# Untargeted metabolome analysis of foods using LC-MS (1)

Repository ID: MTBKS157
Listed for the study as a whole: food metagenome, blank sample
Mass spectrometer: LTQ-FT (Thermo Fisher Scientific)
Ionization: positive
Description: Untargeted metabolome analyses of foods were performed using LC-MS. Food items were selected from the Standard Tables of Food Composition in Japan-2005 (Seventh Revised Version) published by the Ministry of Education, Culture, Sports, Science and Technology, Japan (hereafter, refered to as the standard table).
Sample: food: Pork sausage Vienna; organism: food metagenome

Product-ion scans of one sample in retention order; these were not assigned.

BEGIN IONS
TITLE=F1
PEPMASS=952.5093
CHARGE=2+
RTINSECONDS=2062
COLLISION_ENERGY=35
550.3543 49
818.0665 38
895.3040 63
898.5543 27
1343.8160 51
1344.9080 15
1354.6587 100
1355.8047 59
1440.7731 22
1766.5950 28
END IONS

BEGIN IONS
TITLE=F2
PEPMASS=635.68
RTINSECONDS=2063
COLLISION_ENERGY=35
367.2576 18
464.3756 20
481.0665 13
513.3787 100
545.8740 59
547.2289 13
561.3951 21
573.6437 22
597.1751 69
597.9388 23
END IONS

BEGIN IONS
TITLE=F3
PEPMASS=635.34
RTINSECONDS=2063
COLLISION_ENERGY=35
367.3004 14
464.2843 20
481.1835 17
494.9446 20
513.4154 81
545.7375 52
561.3537 34
573.4204 22
578.1863 36
597.1597 100
END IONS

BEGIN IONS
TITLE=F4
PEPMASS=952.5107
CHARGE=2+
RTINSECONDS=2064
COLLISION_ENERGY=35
550.3951 57
818.3050 36
868.7979 25
895.0043 26
895.7217 42
1343.7086 33
1344.7604 28
1354.6973 100
1355.7557 62
1440.8268 19
END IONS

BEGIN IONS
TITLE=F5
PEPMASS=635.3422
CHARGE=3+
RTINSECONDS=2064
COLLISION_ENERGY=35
513.5849 35
545.6308 14
597.3239 45
672.6088 29
721.2968 38
769.6815 28
818.2517 34
859.8228 29
895.2708 100
896.1569 18
END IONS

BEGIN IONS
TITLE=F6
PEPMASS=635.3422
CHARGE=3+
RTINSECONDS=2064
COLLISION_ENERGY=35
513.3218 20
545.6855 24
597.1637 27
672.5964 40
721.1376 32
769.5142 23
818.0535 35
859.7100 33
868.6428 16
895.2292 100
END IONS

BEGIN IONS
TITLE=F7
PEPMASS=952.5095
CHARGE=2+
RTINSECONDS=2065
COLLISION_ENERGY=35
550.4384 47
818.1646 20
868.7296 27
895.1873 57
1343.7074 39
1344.8702 20
1354.7205 100
1355.8422 49
1440.7482 18
1899.8293 19
END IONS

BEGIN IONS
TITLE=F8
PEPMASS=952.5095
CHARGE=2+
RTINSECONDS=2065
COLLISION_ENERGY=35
550.4568 52
561.3817 19
869.1430 27
895.7598 25
1343.7318 16
1344.7316 45
1354.7316 28
1355.7570 100
1356.6993 21
1885.5302 30
END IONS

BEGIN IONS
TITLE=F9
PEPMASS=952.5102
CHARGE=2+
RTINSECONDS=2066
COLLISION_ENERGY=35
550.3609 53
561.3746 20
818.1951 29
868.9210 28
895.2919 75
898.5338 19
1343.7716 51
1344.8075 28
1354.6754 100
1355.7366 75
END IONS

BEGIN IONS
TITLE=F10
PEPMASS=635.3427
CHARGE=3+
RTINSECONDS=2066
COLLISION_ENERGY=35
481.2202 11
513.4188 31
545.7862 18
597.1362 23
672.6706 32
721.1777 33
769.5135 11
818.2733 26
859.9595 25
895.3608 100
END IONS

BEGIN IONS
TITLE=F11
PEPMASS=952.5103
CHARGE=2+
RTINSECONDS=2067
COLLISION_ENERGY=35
550.3735 52
818.1157 17
868.5494 24
895.2328 60
898.6185 17
1343.7324 46
1344.7802 20
1354.6923 100
1355.7421 34
1440.7760 19
END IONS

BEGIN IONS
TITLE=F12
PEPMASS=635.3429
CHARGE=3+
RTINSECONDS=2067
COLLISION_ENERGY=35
513.3438 24
545.7794 19
597.1993 35
669.2845 11
672.4745 27
721.2118 32
769.6903 31
818.1920 33
859.7819 28
895.2447 100
END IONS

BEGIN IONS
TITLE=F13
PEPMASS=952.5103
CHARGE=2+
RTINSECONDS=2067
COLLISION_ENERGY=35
550.3777 74
818.3355 36
869.1206 32
895.3447 64
896.1932 30
1343.7582 53
1344.8076 41
1354.6842 100
1355.7577 83
1356.7637 35
END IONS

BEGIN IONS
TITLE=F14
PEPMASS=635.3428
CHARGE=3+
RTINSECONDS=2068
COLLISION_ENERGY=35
513.5320 26
545.8660 27
597.3259 33
672.7081 34
721.2382 29
769.7685 28
818.3007 36
859.8154 23
895.3290 100
896.1705 33
END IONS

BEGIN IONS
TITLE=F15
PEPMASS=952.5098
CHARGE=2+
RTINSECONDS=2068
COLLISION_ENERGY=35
550.3831 67
818.2649 30
868.8113 41
895.5845 63
1343.7886 41
1344.7777 30
1354.7288 86
1355.7770 100
1356.7452 32
1826.4963 39
END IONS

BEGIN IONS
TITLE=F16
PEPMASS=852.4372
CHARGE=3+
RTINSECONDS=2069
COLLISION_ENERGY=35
752.5140 9
795.4017 29
813.8025 6
814.4492 100
1015.8502 77
1016.7017 10
1128.4358 21
1192.0542 6
1956.9955 7
1992.2333 70
END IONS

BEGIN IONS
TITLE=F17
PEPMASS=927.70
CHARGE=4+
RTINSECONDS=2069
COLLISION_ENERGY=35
734.7917 12
854.8428 8
1906.0270 10
1910.9495 13
1917.2332 61
1942.5221 11
1950.8361 30
1988.6268 11
1992.8639 100
1997.0204 55
END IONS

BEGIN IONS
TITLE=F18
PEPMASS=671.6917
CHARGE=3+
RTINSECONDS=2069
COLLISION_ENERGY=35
633.6385 44
856.9993 25
857.7092 30
921.3742 51
949.6371 37
950.3018 29
1957.3766 19
1964.7825 21
1974.5759 35
1993.4032 100
END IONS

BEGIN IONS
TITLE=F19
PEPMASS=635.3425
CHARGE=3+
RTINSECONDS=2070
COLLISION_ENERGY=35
513.4636 34
597.2744 43
672.7031 33
721.1563 35
769.8305 24
818.3358 39
859.7942 23
868.8415 16
895.3029 100
896.1667 33
END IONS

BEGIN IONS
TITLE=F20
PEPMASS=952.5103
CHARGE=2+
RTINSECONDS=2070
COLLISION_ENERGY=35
550.3614 49
551.4355 31
819.2436 25
869.2475 47
895.8266 84
1344.8022 50
1345.7184 30
1354.7469 30
1355.7578 100
1356.7633 74
END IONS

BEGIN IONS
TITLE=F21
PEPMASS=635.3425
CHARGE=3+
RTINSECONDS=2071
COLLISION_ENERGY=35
513.6044 31
545.8649 24
597.4232 46
672.7700 34
721.6740 21
769.7550 27
818.7192 35
859.8413 30
895.0347 39
895.7890 100
END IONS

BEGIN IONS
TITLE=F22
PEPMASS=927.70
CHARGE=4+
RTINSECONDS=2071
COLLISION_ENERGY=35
734.8072 56
898.3737 100
910.7217 41
911.8028 42
958.6856 42
1857.7623 40
1957.7545 51
1967.4832 73
1968.9825 93
1999.5940 51
END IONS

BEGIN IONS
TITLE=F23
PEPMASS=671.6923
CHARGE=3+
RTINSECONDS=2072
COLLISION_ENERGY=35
633.6078 83
857.0533 35
921.3194 64
949.8434 100
1920.9039 26
1962.6584 32
1972.5573 36
1974.1483 34
1986.9890 56
1990.5941 58
END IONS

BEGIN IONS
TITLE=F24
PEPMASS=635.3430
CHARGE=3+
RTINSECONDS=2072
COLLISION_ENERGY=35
513.4421 31
545.8697 24
597.3113 41
672.7526 36
721.6359 23
769.7843 32
818.3724 44
859.8096 29
895.3102 100
896.1686 25
END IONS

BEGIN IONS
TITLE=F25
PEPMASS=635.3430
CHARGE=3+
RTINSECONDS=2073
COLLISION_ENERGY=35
513.6177 45
545.9250 40
597.4314 63
672.7370 41
721.2952 37
769.8415 37
818.4329 45
859.9313 34
895.3767 100
896.2119 50
END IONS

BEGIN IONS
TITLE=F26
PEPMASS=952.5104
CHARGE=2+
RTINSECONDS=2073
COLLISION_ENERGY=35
550.3883 42
551.4841 32
819.1968 27
869.7443 36
896.0154 100
1344.8729 43
1345.8685 40
1355.7386 82
1356.7302 91
1441.9176 25
END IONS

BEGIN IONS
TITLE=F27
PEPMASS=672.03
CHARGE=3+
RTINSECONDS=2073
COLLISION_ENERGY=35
633.6398 52
660.6829 7
793.0906 11
857.2549 62
914.5667 8
921.3432 85
949.8186 100
1922.3069 5
1996.5183 9
1997.6379 6
END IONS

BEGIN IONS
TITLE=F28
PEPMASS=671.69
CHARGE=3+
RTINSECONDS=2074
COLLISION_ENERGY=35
633.5923 42
857.2421 50
921.0842 38
921.7291 17
940.8051 11
949.7397 65
1901.8987 38
1971.7518 11
1994.5328 97
1996.1586 100
END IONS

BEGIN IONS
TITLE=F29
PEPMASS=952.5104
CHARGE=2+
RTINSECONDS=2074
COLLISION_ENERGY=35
550.4088 45
551.4736 29
561.4277 28
869.2337 51
895.8347 89
1344.8220 50
1345.8560 30
1354.7311 36
1355.7692 100
1356.7023 65
END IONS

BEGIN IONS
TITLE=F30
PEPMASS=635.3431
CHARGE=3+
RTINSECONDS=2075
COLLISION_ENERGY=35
513.7024 27
546.0009 24
672.8941 25
721.5105 29
770.1287 32
818.4361 19
819.1902 22
860.2036 34
895.6729 100
1815.2369 17
END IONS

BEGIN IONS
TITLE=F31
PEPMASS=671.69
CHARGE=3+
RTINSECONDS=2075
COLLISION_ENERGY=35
633.6370 10
856.9714 12
921.3267 19
949.6399 21
1915.7892 30
1932.6173 16
1937.6307 100
1945.6965 19
1986.1403 42
1988.3629 68
END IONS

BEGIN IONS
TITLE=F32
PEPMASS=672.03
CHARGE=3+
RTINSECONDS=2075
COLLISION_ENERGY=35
633.6530 56
793.2431 17
857.2449 79
921.3405 100
949.5158 37
950.1240 44
1917.3342 26
1955.9001 15
1979.3873 68
1996.8469 14
END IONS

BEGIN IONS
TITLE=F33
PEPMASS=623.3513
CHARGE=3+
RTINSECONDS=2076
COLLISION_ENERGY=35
556.2640 19
562.2767 36
579.6687 20
777.7346 26
784.8513 24
786.2245 100
787.0919 20
793.5439 11
868.7442 30
869.4634 23
END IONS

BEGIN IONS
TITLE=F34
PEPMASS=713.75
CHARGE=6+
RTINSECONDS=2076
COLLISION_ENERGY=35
520.3035 78
576.2392 71
632.3417 42
638.6880 46
680.8091 65
779.8093 57
795.1447 77
851.0327 98
907.2855 100
1959.2704 52
END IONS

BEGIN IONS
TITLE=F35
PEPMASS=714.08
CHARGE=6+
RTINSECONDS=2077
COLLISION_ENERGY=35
576.3867 100
632.4395 47
638.7122 57
680.7689 75
779.8529 47
795.1479 60
851.0959 74
851.7488 46
907.4979 67
1993.5892 43
END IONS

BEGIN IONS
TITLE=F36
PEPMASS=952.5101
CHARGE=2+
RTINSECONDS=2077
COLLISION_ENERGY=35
551.4579 40
552.3358 27
819.6540 30
869.5676 30
870.2991 50
896.3498 68
1345.9701 31
1355.6145 48
1356.7692 100
1357.7274 74
END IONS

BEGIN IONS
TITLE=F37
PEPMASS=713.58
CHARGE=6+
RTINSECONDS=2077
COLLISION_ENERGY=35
520.2136 61
576.3686 80
632.2988 46
638.6994 38
680.6957 63
779.8451 48
795.0504 66
851.1168 100
863.8434 33
907.0705 75
END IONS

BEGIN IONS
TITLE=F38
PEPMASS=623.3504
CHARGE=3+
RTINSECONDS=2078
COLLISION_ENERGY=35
562.3110 27
573.6910 21
579.6242 17
776.2294 12
777.4359 17
778.2564 17
784.7889 20
786.2075 100
787.0915 18
868.7363 40
END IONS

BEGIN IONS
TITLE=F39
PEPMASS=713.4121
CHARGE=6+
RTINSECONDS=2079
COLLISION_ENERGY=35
520.0874 32
576.3138 67
632.2307 22
638.7855 30
680.6100 35
779.7369 27
795.1428 44
851.1884 100
863.8094 23
907.2205 64
END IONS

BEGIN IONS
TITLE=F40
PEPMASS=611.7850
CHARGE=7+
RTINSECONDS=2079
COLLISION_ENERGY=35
474.4638 13
520.1865 15
576.4191 63
596.7093 46
632.3785 38
638.6791 23
739.0065 44
795.1996 100
859.8467 14
1949.4515 12
END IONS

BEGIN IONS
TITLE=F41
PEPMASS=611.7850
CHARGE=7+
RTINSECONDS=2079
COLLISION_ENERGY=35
456.8195 19
474.4888 19
520.3773 26
576.3691 100
596.5604 50
632.3936 48
638.7608 35
739.1003 78
795.2243 97
1984.1379 22
END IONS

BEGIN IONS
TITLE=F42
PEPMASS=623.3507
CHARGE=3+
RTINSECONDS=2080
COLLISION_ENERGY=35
556.4709 18
562.2902 18
573.5566 13
776.6738 12
777.7009 35
784.7814 31
786.1469 100
842.7402 13
868.6142 22
869.2403 16
END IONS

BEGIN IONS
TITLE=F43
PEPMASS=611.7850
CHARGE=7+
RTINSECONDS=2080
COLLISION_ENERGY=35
520.2331 18
576.3821 91
596.6263 52
632.2305 52
638.5884 31
739.0416 75
795.0535 100
859.6472 19
1934.7369 46
1963.8383 21
END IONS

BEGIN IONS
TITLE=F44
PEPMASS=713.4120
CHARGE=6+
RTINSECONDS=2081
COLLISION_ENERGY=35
520.2580 49
576.4114 100
632.1810 27
638.8271 29
680.6859 61
779.6752 36
795.2255 47
851.1958 99
907.0970 44
1964.7008 37
END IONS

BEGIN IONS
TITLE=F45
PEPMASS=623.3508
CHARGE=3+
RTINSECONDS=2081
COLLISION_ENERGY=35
556.5709 17
562.2408 35
573.7501 20
777.3960 27
784.7069 23
786.0214 100
786.6738 54
842.6602 20
868.7659 43
1870.4470 56
END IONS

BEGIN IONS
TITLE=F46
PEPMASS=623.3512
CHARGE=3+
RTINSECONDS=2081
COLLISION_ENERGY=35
556.3001 14
562.2360 19
573.7672 16
579.6043 20
776.3860 14
777.7012 26
784.4434 13
786.2563 100
842.8658 15
868.7665 50
END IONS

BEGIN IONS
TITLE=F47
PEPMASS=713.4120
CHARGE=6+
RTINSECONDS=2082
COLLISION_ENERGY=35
520.1517 39
576.3423 88
632.2924 35
638.7272 26
680.7592 68
779.8256 42
795.1790 56
851.1970 100
907.2054 52
1942.7208 28
END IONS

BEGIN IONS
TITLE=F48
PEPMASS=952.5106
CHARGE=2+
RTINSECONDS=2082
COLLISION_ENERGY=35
550.3956 36
551.3929 34
870.1932 33
895.9095 32
896.6055 42
1345.7916 40
1346.7634 35
1355.7333 48
1356.7334 100
1357.7686 58
END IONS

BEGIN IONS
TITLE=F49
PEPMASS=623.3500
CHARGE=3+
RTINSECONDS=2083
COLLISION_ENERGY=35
556.6732 13
562.1631 32
573.6282 15
777.2123 32
778.1113 14
784.7458 25
785.9474 100
786.5616 65
842.7281 27
868.7505 62
END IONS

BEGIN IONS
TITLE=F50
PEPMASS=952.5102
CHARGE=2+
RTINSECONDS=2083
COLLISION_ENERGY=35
550.3087 45
551.4678 36
819.1838 48
869.8914 47
896.0568 40
896.6667 42
1345.7900 34
1355.7094 41
1356.7899 100
1357.7103 56
END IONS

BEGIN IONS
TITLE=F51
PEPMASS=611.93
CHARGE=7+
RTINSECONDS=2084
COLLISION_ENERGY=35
474.5135 23
520.3365 17
539.4508 22
576.2813 100
596.5906 45
632.3898 48
638.7009 21
739.1148 56
795.3277 77
1967.1473 39
END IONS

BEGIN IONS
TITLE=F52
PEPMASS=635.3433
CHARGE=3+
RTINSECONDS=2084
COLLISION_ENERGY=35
513.7935 30
546.1025 25
597.6843 53
672.8729 19
673.7062 19
770.2451 36
819.1412 30
860.3780 33
895.9225 100
896.7325 25
END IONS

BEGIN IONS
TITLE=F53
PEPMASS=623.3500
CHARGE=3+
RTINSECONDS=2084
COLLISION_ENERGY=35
556.1982 11
562.3340 14
579.7664 12
776.8795 14
777.6442 29
784.8522 19
786.2879 100
787.0934 20
842.6864 13
868.7943 36
END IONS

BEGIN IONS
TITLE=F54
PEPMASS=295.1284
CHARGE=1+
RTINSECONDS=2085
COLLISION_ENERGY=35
120.0243 12
166.0775 100
278.1290 9
END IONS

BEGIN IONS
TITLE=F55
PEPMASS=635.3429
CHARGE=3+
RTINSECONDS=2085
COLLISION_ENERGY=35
513.8237 26
546.4451 17
597.6929 41
673.5805 18
770.2613 26
818.5063 20
819.1142 30
860.3235 33
895.8548 100
896.8132 24
END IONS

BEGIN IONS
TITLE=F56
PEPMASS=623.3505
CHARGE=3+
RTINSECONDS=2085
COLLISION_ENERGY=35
562.2357 26
573.7689 18
611.8869 16
777.4310 28
784.6142 27
785.9538 92
786.8833 100
842.7682 24
868.8167 52
869.6795 16
END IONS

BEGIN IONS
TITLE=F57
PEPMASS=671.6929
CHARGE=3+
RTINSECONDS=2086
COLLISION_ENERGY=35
633.7375 88
793.4349 19
857.2966 88
921.2714 100
922.1013 21
949.5441 40
950.3118 79
1892.7844 22
1977.1180 25
1978.0046 14
END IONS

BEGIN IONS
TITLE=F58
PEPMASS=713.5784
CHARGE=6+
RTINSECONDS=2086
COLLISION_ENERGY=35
520.2630 59
576.4100 79
638.5969 35
680.5823 59
795.1047 61
851.1467 100
863.7822 42
907.2099 69
1860.1790 38
1984.5074 68
END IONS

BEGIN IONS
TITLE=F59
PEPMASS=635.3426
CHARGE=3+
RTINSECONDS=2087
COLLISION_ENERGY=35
513.4211 25
545.7994 22
597.2349 32
672.6609 26
721.1545 24
769.7336 20
818.2907 33
859.8154 22
895.4211 100
1905.1516 26
END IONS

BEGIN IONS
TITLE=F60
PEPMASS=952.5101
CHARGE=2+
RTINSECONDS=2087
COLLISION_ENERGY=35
550.4194 51
561.3334 15
818.8187 17
868.8123 33
895.2762 62
898.5512 18
1343.8462 55
1344.8633 21
1354.7513 100
1355.7069 60
END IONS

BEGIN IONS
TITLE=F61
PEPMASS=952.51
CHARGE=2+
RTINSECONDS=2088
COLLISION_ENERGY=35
550.4304 51
561.3450 24
818.2136 33
868.7601 30
895.2155 51
1343.7245 43
1344.7496 17
1354.7290 100
1355.8228 36
1440.7919 21
END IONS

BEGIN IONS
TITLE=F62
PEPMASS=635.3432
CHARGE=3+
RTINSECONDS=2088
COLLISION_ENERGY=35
513.3386 37
545.7263 25
597.1044 29
672.5977 38
721.1009 33
769.6703 46
818.1924 44
859.7841 29
868.6775 14
895.2581 100
END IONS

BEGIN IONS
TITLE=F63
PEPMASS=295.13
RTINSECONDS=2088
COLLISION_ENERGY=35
119.9372 11
166.0568 100
277.1035 5
278.2152 9
END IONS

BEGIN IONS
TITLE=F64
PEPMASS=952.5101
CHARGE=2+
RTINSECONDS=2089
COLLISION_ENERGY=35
550.4196 58
561.3836 22
818.2541 35
868.8152 45
894.9935 36
895.7026 46
1343.8553 53
1344.8009 33
1354.7451 100
1355.7120 67
END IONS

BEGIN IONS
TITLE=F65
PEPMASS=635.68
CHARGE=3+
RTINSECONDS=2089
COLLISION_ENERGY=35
513.4168 52
545.8361 27
597.3082 50
672.4305 20
721.1382 48
769.6926 37
818.1620 59
859.6866 30
868.9333 36
895.3418 100
END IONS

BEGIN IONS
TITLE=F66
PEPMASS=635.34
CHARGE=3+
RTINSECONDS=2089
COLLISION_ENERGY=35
513.4395 32
545.8317 24
597.0793 34
672.6185 27
721.1655 36
769.7167 31
817.9780 28
818.6437 21
859.7392 41
895.2812 100
END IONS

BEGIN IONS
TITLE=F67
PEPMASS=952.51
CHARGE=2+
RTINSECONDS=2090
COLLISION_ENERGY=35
550.4173 42
561.4520 17
818.2578 30
868.8884 29
895.2524 53
1343.8033 38
1344.7770 22
1354.7562 100
1355.7812 46
1440.7333 21
END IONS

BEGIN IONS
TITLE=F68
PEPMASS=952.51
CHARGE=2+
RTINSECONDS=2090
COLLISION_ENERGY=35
550.4318 72
561.3263 31
818.2996 41
868.5275 27
895.3938 78
1343.7816 43
1344.7837 58
1354.7672 100
1355.7300 97
1356.8512 32
END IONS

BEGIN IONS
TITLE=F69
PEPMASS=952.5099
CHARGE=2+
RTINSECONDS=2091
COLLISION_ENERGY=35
550.3535 48
561.3213 16
818.2888 24
868.8036 33
895.3338 65
1343.7689 54
1344.8019 30
1354.7368 100
1355.7343 62
1440.8629 21
END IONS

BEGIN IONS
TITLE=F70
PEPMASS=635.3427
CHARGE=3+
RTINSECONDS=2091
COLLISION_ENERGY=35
513.3892 31
545.8535 17
597.1946 26
672.6758 30
721.1627 28
769.7253 28
818.3090 36
859.6099 17
868.8327 13
895.2839 100
END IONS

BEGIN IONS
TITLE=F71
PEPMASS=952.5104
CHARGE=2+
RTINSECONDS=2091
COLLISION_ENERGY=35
550.3983 49
818.3049 32
868.7014 46
895.0507 41
895.6827 21
898.5560 20
1343.7777 49
1344.8925 21
1354.7186 100
1355.8568 47
END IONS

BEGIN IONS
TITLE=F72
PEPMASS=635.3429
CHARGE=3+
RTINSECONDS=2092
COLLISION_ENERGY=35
513.3222 36
545.7499 18
597.1745 29
672.6000 39
721.2333 30
769.5234 17
818.2509 34
859.5329 22
868.7215 21
895.2256 100
END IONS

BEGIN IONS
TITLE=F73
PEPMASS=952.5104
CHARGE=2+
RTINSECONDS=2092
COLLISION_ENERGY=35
550.4039 71
561.3810 23
818.3234 32
868.8367 41
895.3394 67
1343.7635 43
1344.7911 35
1354.7178 100
1355.7081 81
1356.7991 30
END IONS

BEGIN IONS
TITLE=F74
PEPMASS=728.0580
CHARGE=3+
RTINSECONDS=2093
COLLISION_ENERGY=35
651.1472 31
679.7082 19
716.5660 24
862.0127 55
862.8199 63
882.5749 22
954.8459 86
1018.9597 100
1019.7168 30
1963.6061 93
END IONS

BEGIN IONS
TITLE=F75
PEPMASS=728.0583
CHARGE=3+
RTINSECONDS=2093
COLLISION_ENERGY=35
573.4634 15
650.8123 24
679.5539 19
805.7903 35
862.3797 98
882.5295 18
954.8913 78
1018.8414 100
1974.3977 31
1996.6438 21
END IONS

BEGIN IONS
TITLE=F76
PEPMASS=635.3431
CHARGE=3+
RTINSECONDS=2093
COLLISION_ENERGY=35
513.4901 63
545.8251 40
597.3290 68
721.2620 66
769.8273 60
818.0961 40
818.7331 41
859.7830 50
895.0806 91
895.7377 100
END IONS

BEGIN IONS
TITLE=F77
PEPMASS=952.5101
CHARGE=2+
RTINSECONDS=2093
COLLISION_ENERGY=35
550.4042 58
818.6307 32
868.8597 50
895.4073 62
896.1782 30
1343.7659 40
1344.8356 43
1354.7518 74
1355.7117 100
1356.7609 34
END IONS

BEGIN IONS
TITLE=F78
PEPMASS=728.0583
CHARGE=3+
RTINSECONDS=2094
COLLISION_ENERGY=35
651.2181 30
717.1988 26
805.6939 33
862.3386 90
954.5693 29
955.2213 40
1018.8810 100
1019.8279 47
1904.8539 32
1993.6896 35
END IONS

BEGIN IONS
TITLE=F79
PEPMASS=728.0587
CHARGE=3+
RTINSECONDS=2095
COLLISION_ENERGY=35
651.1033 20
679.7818 20
717.1201 15
805.7146 26
862.3663 100
863.1059 17
954.8622 64
1018.9089 90
1973.7467 19
1986.1132 19
END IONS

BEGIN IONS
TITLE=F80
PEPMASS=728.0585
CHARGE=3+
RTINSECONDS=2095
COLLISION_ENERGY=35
651.0768 26
679.7502 24
762.1656 17
805.7640 24
862.3120 82
882.5169 16
954.5565 34
955.1670 30
1018.8306 100
1989.4813 64
END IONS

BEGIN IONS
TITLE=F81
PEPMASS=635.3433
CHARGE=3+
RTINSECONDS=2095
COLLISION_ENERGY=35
513.5244 39
545.8091 32
597.3469 37
672.6938 37
721.1812 33
769.8965 42
818.2817 41
859.7901 29
895.2981 100
896.1190 20
END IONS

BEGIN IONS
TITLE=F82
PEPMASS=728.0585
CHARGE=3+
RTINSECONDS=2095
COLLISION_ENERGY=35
651.1165 30
679.7292 29
716.7703 25
805.7977 28
862.3225 100
863.2698 24
954.8481 76
955.8343 25
1018.9084 98
1019.7556 36
END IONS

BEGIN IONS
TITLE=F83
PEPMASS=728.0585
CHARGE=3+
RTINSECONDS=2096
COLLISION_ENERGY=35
716.9090 32
805.6108 29
862.4254 84
863.2438 30
954.5435 39
955.1816 47
1018.8524 100
1019.7558 46
1946.5857 33
1950.7665 31
END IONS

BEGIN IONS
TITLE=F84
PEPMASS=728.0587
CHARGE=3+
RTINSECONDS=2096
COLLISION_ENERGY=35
651.0676 32
679.7784 22
716.7822 32
805.7881 23
862.2835 74
863.1602 41
954.8576 100
1018.8879 83
1019.6132 37
1997.7742 33
END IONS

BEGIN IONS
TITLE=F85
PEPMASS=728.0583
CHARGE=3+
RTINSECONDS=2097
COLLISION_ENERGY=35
651.1113 23
673.8792 16
679.6478 24
716.4413 18
805.6599 29
862.0999 62
862.7409 33
954.8500 70
1018.8274 100
1975.8971 38
END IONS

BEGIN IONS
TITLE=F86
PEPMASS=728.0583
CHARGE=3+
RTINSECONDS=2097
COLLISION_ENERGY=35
651.1432 19
679.8058 31
716.5317 19
806.1644 20
862.3015 100
863.2690 23
954.8393 61
1018.5916 39
1019.2985 91
1930.9436 23
END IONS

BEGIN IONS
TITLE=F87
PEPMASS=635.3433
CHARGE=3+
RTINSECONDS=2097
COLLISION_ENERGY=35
513.4778 32
545.9118 40
597.3021 44
673.1091 23
721.3323 53
769.5286 25
818.2835 54
859.7823 47
895.0497 64
895.6882 100
END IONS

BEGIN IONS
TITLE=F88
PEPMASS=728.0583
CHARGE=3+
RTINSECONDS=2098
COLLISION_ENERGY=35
651.1580 26
862.3211 88
863.1909 30
890.7073 27
954.8939 59
955.7529 34
1018.9014 100
1019.7316 37
1866.4852 37
1899.3225 39
END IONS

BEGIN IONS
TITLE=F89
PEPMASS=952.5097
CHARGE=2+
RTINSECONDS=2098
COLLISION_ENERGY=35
550.3761 58
551.3823 40
869.7112 44
896.1172 60
917.8539 27
1344.8177 38
1345.8033 41
1354.8912 30
1355.7305 82
1356.7035 100
END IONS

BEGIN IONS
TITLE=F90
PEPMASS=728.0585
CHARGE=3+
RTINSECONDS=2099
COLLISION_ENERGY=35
651.1700 26
716.6926 31
805.7463 24
862.3382 100
863.3843 29
954.6135 36
955.3752 45
1018.5801 40
1019.3728 91
1999.4347 36
END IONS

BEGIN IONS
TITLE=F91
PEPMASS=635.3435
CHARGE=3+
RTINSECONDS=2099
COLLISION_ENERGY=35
513.8811 30
545.9297 43
597.3960 68
672.8458 36
721.6414 26
770.2682 35
818.3261 55
859.9368 37
895.1922 60
895.8350 100
END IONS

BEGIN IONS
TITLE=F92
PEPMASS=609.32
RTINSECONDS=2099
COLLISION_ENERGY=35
399.0897 5
423.3112 5
466.3685 4
494.3197 100
496.2769 12
591.3530 8
END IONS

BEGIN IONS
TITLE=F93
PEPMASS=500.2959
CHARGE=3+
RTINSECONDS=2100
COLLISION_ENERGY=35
298.2566 11
439.1382 22
471.5619 17
535.7433 12
592.3022 6
593.1218 10
601.5870 100
602.6624 7
658.2385 22
892.6334 5
END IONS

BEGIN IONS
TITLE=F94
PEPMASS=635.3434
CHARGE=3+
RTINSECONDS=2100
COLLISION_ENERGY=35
513.6143 39
545.9595 31
597.4435 37
673.1478 22
721.3837 44
769.8450 32
818.4549 36
860.4186 27
895.3652 100
896.0645 46
END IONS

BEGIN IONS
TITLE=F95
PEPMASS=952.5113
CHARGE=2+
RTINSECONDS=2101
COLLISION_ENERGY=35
550.3644 49
551.3788 25
818.6819 42
868.9139 34
895.6954 79
1344.7422 40
1354.6625 36
1355.7557 100
1356.7262 63
1441.8524 23
END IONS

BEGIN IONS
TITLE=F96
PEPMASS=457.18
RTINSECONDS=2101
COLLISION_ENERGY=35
373.2278 13
421.1475 27
439.1875 100
END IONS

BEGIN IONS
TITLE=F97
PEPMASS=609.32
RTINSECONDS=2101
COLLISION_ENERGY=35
399.2174 6
423.1463 4
466.3997 7
494.2813 100
496.5123 11
591.4951 6
END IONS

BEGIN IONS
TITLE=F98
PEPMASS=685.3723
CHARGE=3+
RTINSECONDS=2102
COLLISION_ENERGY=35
635.7691 39
641.3123 52
870.5213 24
879.2725 100
880.1934 24
926.3289 30
1934.0378 24
1952.2126 28
1970.7898 96
1993.4817 46
END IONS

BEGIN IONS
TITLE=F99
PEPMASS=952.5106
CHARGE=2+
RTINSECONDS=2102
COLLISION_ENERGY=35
550.3861 42
551.4347 28
818.6905 34
869.2712 41
895.6155 42
896.2315 42
1344.7626 50
1354.7352 32
1355.7504 100
1356.7322 54
END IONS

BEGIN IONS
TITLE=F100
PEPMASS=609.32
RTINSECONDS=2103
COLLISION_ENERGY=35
399.2461 7
476.2601 4
494.3219 100
496.4056 10
591.4078 8
END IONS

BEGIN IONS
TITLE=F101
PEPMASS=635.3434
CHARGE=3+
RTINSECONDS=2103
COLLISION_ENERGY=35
513.5546 28
545.9702 25
597.4246 29
672.7621 22
721.5053 22
770.0559 29
818.6849 43
859.9357 18
895.6724 100
896.6555 18
END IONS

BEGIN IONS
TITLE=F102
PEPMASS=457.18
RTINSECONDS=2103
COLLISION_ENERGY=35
373.1703 14
421.1663 27
439.1895 100
END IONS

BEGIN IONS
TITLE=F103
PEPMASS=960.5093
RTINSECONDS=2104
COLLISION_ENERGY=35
806.0061 9
915.7678 4
935.4817 100
936.5078 7
944.4199 8
946.7224 9
949.7048 5
END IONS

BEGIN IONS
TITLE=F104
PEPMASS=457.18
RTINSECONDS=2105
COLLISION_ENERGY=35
373.1677 13
421.2373 30
439.1709 100
END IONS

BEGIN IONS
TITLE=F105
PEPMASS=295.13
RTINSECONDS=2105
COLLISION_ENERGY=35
119.9316 12
136.0600 4
166.0413 100
277.1046 6
278.2128 11
END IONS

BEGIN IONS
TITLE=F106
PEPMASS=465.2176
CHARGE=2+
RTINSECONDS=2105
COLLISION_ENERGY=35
405.9753 39
421.7827 40
427.4518 45
450.3935 32
453.3441 100
454.0383 36
456.1168 91
608.2017 31
641.6586 35
783.4293 31
END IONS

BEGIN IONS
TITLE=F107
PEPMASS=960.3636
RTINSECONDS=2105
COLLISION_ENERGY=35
568.4096 6
733.5787 4
820.4295 5
829.4392 5
918.4839 5
921.6666 7
935.5362 100
942.3461 5
943.1192 6
946.8954 11
END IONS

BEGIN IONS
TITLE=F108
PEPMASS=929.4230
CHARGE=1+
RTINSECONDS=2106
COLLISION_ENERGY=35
765.2847 17
783.3130 100
815.4516 5
835.4651 13
857.4919 11
895.7446 5
897.8879 9
910.0888 5
911.2902 10
913.9584 6
END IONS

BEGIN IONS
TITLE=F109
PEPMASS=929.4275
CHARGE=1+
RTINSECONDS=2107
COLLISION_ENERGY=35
647.2430 5
765.5430 23
783.3936 100
856.1638 5
857.1516 8
875.8082 10
879.0685 15
886.3431 9
889.2778 6
917.9721 7
END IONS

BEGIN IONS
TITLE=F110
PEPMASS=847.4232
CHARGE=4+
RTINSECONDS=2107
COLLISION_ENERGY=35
910.6445 33
978.3664 35
1776.2732 23
1783.7557 24
1923.7462 50
1929.0143 100
1963.9537 19
1977.4423 40
1979.1754 21
1996.0765 80
END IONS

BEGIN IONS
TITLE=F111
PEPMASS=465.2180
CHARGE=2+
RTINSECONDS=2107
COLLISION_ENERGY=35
392.2091 48
427.2442 43
438.5589 50
441.2530 48
453.7647 38
471.3361 30
509.1679 30
570.3801 28
604.2594 28
783.2862 100
END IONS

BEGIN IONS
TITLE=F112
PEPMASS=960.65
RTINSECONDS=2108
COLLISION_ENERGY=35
780.0493 17
783.4962 32
838.3061 14
869.1226 40
883.4817 63
889.9951 29
891.6186 15
898.5676 16
935.4310 100
936.3820 21
END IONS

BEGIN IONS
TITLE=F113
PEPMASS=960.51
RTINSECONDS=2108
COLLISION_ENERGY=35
509.4946 8
664.3325 8
879.1454 10
919.3138 16
920.1451 14
925.4974 17
931.6809 9
935.5231 100
946.6416 26
948.6572 12
END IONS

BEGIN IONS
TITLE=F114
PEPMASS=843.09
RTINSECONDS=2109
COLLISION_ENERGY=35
641.4460 47
701.5087 47
707.0909 36
728.6097 37
799.3268 92
805.4686 51
813.5855 73
816.9174 100
825.1715 79
828.7504 66
END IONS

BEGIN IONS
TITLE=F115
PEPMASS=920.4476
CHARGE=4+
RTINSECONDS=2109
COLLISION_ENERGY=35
889.8995 12
897.9939 15
1286.0883 16
1860.7854 100
1867.1360 15
1934.8212 61
1943.8729 16
1987.3010 20
1989.3318 17
1999.5072 14
END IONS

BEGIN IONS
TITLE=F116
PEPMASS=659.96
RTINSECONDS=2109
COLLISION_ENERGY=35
472.4382 38
617.4897 34
633.9581 38
634.6066 41
641.3449 48
642.4305 52
645.7871 100
646.6340 32
647.2547 27
649.6993 28
END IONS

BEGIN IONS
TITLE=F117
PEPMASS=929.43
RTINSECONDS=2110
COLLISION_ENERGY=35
765.2762 13
774.2857 6
783.3732 100
826.4445 7
833.4863 5
850.6667 4
857.4965 4
897.2349 9
905.8860 9
911.2213 6
END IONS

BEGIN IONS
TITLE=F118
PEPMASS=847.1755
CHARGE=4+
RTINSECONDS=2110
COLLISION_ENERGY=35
734.0705 34
910.7095 60
1032.5327 39
1915.9089 97
1942.4738 80
1963.0515 52
1971.4934 100
1977.7616 80
1984.1073 51
1988.0980 55
END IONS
